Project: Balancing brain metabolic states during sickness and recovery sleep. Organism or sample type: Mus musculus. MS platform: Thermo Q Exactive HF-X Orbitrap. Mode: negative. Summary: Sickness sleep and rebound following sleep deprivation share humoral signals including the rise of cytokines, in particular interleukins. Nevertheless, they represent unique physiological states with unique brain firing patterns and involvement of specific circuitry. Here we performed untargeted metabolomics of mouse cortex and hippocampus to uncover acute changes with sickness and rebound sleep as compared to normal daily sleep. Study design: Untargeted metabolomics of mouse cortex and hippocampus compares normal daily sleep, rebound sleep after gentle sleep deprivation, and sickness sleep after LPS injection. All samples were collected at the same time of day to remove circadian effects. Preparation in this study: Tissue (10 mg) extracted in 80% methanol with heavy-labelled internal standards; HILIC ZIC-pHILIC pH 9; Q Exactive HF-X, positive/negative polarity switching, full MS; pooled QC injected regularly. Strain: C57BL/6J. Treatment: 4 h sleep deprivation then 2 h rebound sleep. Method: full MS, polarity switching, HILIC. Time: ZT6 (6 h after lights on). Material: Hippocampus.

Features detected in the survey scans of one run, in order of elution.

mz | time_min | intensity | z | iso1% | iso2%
217.9890 | 9.89 | 4.3e5 | - | - | -
229.0117 | 9.90 | 4.7e6 | 1 | 6 | -
101.0243 | 9.90 | 2.2e6 | - | - | -
259.9706 | 9.90 | 4.3e5 | - | - | -
297.9553 | 9.90 | 3.4e5 | - | - | -
445.0166 | 9.92 | 1.0e6 | - | - | -
219.9780 | 9.92 | 8.5e5 | - | - | -
523.9990 | 9.92 | 5.2e5 | - | - | -
196.8948 | 9.94 | 4.5e6 | - | - | -
326.9887 | 9.94 | 8.9e5 | - | - | -
197.8949 | 9.94 | 5.5e5 | - | - | -
158.9252 | 9.96 | 2.1e6 | - | - | -
335.9656 | 9.96 | 1.0e6 | - | - | -
672.9394 | 9.96 | 5.8e5 | - | - | -
139.9990 | 9.96 | 4.4e5 | - | - | -
770.9161 | 9.96 | 3.9e5 | - | - | -
115.0763 | 9.98 | 4.7e6 | - | - | -
433.9423 | 9.98 | 7.5e5 | - | - | -
531.9195 | 10.00 | 1.3e6 | - | - | -
216.9282 | 10.00 | 8.7e5 | - | - | -
78.9605 | 10.00 | 7.5e5 | - | - | -
629.8967 | 10.00 | 5.4e5 | - | - | -
78.9544 | 10.00 | 4.3e5 | - | - | -
97.2481 | 10.00 | 3.8e5 | - | - | -
96.6920 | 10.00 | 3.4e5 | - | - | -
156.9459 | 10.02 | 2.8e6 | - | - | -
87.0087 | 10.02 | 2.2e6 | - | - | -
80.9632 | 10.02 | 6.7e5 | - | - | -
727.8734 | 10.02 | 3.6e5 | - | - | -
133.0140 | 10.04 | 4.2e6 | - | - | -
101.0607 | 10.04 | 4.2e6 | - | - | -
333.0591 | 10.04 | 1.5e6 | 1 | 18 | -
179.0507 | 10.04 | 1.3e6 | - | - | -
178.9401 | 10.04 | 1.1e6 | - | - | -
179.0597 | 10.04 | 8.0e5 | - | - | -
176.9312 | 10.04 | 7.5e5 | - | - | -
179.0749 | 10.04 | 7.2e5 | - | - | -
86.9746 | 10.04 | 6.9e5 | - | - | -
586.8543 | 10.04 | 6.6e5 | - | - | -
73.2317 | 10.04 | 3.9e5 | - | - | -
488.8771 | 10.05 | 1.8e6 | - | - | -
420.0214 | 10.05 | 1.3e6 | - | - | -
141.0192 | 10.05 | 1.1e6 | - | - | -
176.9165 | 10.05 | 5.6e5 | - | - | -
457.8880 | 10.05 | 5.6e5 | - | - | -
512.8226 | 10.07 | 4.6e6 | - | - | -
219.1753 | 10.07 | 3.1e6 | - | - | -
610.8001 | 10.07 | 1.2e6 | - | - | -
99.0086 | 10.07 | 9.4e5 | - | - | -
176.9319 | 10.07 | 5.2e5 | - | - | -
298.8583 | 10.07 | 4.9e5 | - | - | -
397.8895 | 10.07 | 3.7e5 | - | - | -
159.0297 | 10.07 | 3.7e5 | - | - | -
156.9459 | 10.09 | 3.4e6 | - | - | -
134.0174 | 10.09 | 3.1e6 | - | - | -
125.0243 | 10.09 | 2.1e6 | - | - | -
272.9335 | 10.09 | 1.4e6 | - | - | -
398.8859 | 10.09 | 1.4e6 | - | - | -
194.9253 | 10.09 | 1.1e6 | - | - | -
194.9689 | 10.09 | 9.5e5 | - | - | -
202.9323 | 10.09 | 5.9e5 | - | - | -
225.0616 | 10.09 | 4.4e5 | - | - | -
496.8630 | 10.09 | 4.0e5 | - | - | -
115.0763 | 10.11 | 4.0e6 | - | - | -
93.0345 | 10.11 | 3.4e6 | - | - | -
196.8947 | 10.11 | 3.2e6 | - | - | -
96.9772 | 10.11 | 2.0e6 | - | - | -
314.9052 | 10.11 | 1.1e6 | - | - | -
316.8688 | 10.11 | 1.1e6 | - | - | -
179.0515 | 10.11 | 9.7e5 | - | - | -
412.8821 | 10.11 | 6.5e5 | - | - | -
285.0187 | 10.11 | 6.2e5 | - | - | -
394.8557 | 10.11 | 6.1e5 | - | - | -
121.0294 | 10.13 | 3.8e6 | - | - | -
101.0607 | 10.13 | 3.7e6 | - | - | -
334.8794 | 10.13 | 2.2e6 | - | - | -
370.9102 | 10.13 | 7.8e5 | - | - | -
266.9675 | 10.13 | 4.0e5 | - | - | -
216.9283 | 10.15 | 1.5e6 | - | - | -
133.0011 | 10.15 | 1.2e6 | - | - | -
308.0573 | 10.15 | 7.4e5 | - | - | -
133.0107 | 10.17 | 3.4e6 | - | - | -
356.9992 | 10.17 | 3.4e6 | 1 | 7 | -
133.0212 | 10.17 | 9.8e5 | - | - | -
71.0138 | 10.17 | 9.6e5 | - | - | -
133.0064 | 10.17 | 5.9e5 | - | - | -
238.9769 | 10.19 | 2.0e6 | - | - | -
132.5684 | 10.19 | 6.2e5 | - | - | -
261.0378 | 10.19 | 5.3e5 | - | - | -
478.9216 | 10.19 | 5.0e5 | - | - | -
454.9762 | 10.19 | 4.5e5 | - | - | -
237.9804 | 10.19 | 4.3e5 | - | - | -
380.9447 | 10.19 | 3.6e5 | - | - | -
121.0294 | 10.20 | 3.8e6 | - | - | -
230.9909 | 10.20 | 2.8e6 | - | - | -
84.0090 | 10.20 | 2.0e6 | - | - | -
73.0294 | 10.20 | 1.8e6 | - | - | -
274.0251 | 10.20 | 1.5e6 | 1 | 14 | 31
72.9930 | 10.20 | 6.8e5 | - | - | -
290.9813 | 10.20 | 6.6e5 | - | - | -
279.5664 | 10.20 | 3.9e5 | - | - | -
434.9862 | 10.20 | 3.7e5 | - | - | -
87.0451 | 10.22 | 3.2e6 | - | - | -
560.1403 | 10.22 | 1.4e6 | 1 | 17 | -
231.1348 | 10.22 | 7.7e5 | - | - | -
308.9918 | 10.22 | 4.6e5 | - | - | -
386.9691 | 10.22 | 3.9e5 | - | - | -
157.1232 | 10.24 | 4.3e6 | - | - | -
138.0195 | 10.26 | 3.7e6 | - | - | -
266.0880 | 10.26 | 5.4e5 | - | - | -
121.0293 | 10.28 | 3.9e6 | - | - | -
221.0600 | 10.28 | 1.1e6 | - | - | -
168.9905 | 10.32 | 1.2e6 | - | - | -
189.0515 | 10.32 | 6.8e5 | - | - | -
207.0144 | 10.33 | 1.8e6 | 1 | 7 | -
134.0470 | 10.33 | 1.6e6 | - | - | -
205.0351 | 10.33 | 8.4e5 | 1 | 13 | -
387.0097 | 10.35 | 7.9e5 | - | - | -
196.8947 | 10.37 | 4.5e6 | - | - | -
138.0195 | 10.37 | 3.5e6 | - | - | -
174.9469 | 10.37 | 1.3e6 | - | - | -
236.9026 | 10.37 | 7.7e5 | - | - | -
314.8800 | 10.37 | 3.6e5 | - | - | -
319.0432 | 10.39 | 2.7e6 | 1 | 8 | -
254.9131 | 10.39 | 2.1e6 | - | - | -
535.0371 | 10.39 | 6.5e5 | 1 | 19 | -
417.0202 | 10.39 | 3.6e5 | - | - | -
112.0516 | 10.43 | 1.7e6 | - | - | -
685.0070 | 10.43 | 3.4e5 | - | - | -
282.0200 | 10.45 | 1.5e6 | 2 | 17 | -
140.0116 | 10.45 | 1.1e6 | - | - | -
180.8998 | 10.45 | 3.7e5 | - | - | -
178.8841 | 10.45 | 3.7e5 | - | - | -
112.0515 | 10.47 | 1.9e6 | - | - | -
170.9968 | 10.47 | 3.5e5 | - | - | -
241.0118 | 10.49 | 9.5e5 | 1 | 6 | -
289.1151 | 10.49 | 7.0e5 | 1 | 12 | -
121.0293 | 10.50 | 3.9e6 | - | - | -
180.5216 | 10.52 | 1.2e6 | 2 | 13 | -
527.9702 | 10.52 | 3.4e5 | - | - | -
93.0345 | 10.54 | 3.6e6 | - | - | -
143.1076 | 10.54 | 2.9e6 | - | - | -
429.0873 | 10.54 | 2.7e6 | 1 | 10 | 10
166.9935 | 10.54 | 1.0e6 | - | - | -
426.0220 | 10.54 | 8.9e5 | 1 | 12 | -
527.9577 | 10.54 | 6.0e5 | 1 | 23 | 13
425.0804 | 10.54 | 4.9e5 | 1 | 15 | -
500.9719 | 10.54 | 4.8e5 | - | - | -
263.4751 | 10.54 | 4.7e5 | - | - | -
87.0450 | 10.56 | 3.0e6 | - | - | -
480.9721 | 10.56 | 3.5e5 | - | - | -
460.0275 | 10.58 | 8.3e5 | 1 | 10 | -
538.0146 | 10.58 | 6.9e5 | 1 | 13 | -
536.0688 | 10.58 | 4.6e5 | 1 | 20 | -
174.0407 | 10.64 | 3.2e6 | - | - | -
112.0515 | 10.64 | 1.9e6 | - | - | -
165.0404 | 10.64 | 1.5e6 | - | - | -
241.0594 | 10.66 | 1.7e6 | 1 | 5 | -
174.9470 | 10.66 | 1.3e6 | - | - | -
314.8896 | 10.66 | 8.3e5 | - | - | -
96.9601 | 10.66 | 4.6e5 | - | - | -
196.8947 | 10.67 | 3.4e6 | - | - | -
336.9996 | 10.67 | 6.6e5 | - | - | -
274.8721 | 10.67 | 6.6e5 | - | - | -
742.0692 | 10.67 | 3.6e5 | 1 | 30 | -
356.9992 | 10.69 | 2.7e6 | 1 | 6 | 2
194.9057 | 10.69 | 2.0e6 | - | - | -
166.0541 | 10.69 | 1.8e6 | - | - | -
275.0884 | 10.69 | 1.7e6 | 1 | 11 | -
88.0403 | 10.69 | 8.4e5 | - | - | -
416.9659 | 10.69 | 6.1e5 | - | - | -
378.9811 | 10.69 | 4.0e5 | - | - | -
165.0403 | 10.71 | 2.9e6 | - | - | -
285.0725 | 10.71 | 2.8e6 | - | - | -
116.9284 | 10.71 | 2.4e6 | - | - | -
519.0519 | 10.71 | 1.9e6 | 1 | 13 | -
358.9475 | 10.71 | 9.7e5 | - | - | -
112.0515 | 10.73 | 2.0e6 | - | - | -
313.0038 | 10.73 | 6.0e5 | - | - | -
96.0090 | 10.73 | 5.9e5 | - | - | -
202.9878 | 10.73 | 4.3e5 | - | - | -
115.0763 | 10.75 | 4.6e6 | - | - | -
401.0599 | 10.75 | 4.6e6 | 1 | 11 | -
87.0450 | 10.75 | 3.1e6 | - | - | -
563.1131 | 10.75 | 2.8e6 | 1 | 16 | -
209.0301 | 10.75 | 2.5e6 | 1 | 7 | -
434.9860 | 10.75 | 2.4e6 | 1 | 7 | -
129.0919 | 10.75 | 2.4e6 | - | - | -
403.0082 | 10.75 | 1.1e6 | - | - | -
102.0559 | 10.75 | 9.4e5 | - | - | -
325.0651 | 10.75 | 6.0e5 | - | - | -
86.9744 | 10.77 | 4.5e6 | - | - | -
143.1075 | 10.77 | 3.0e6 | - | - | -
489.0761 | 10.77 | 2.5e6 | - | - | -
234.9233 | 10.77 | 1.3e6 | - | - | -
146.0457 | 10.77 | 1.2e6 | - | - | -
402.0105 | 10.77 | 1.1e6 | - | - | -
401.0510 | 10.77 | 7.3e5 | - | - | -
372.9018 | 10.77 | 7.1e5 | - | - | -
130.0326 | 10.79 | 1.4e6 | - | - | -
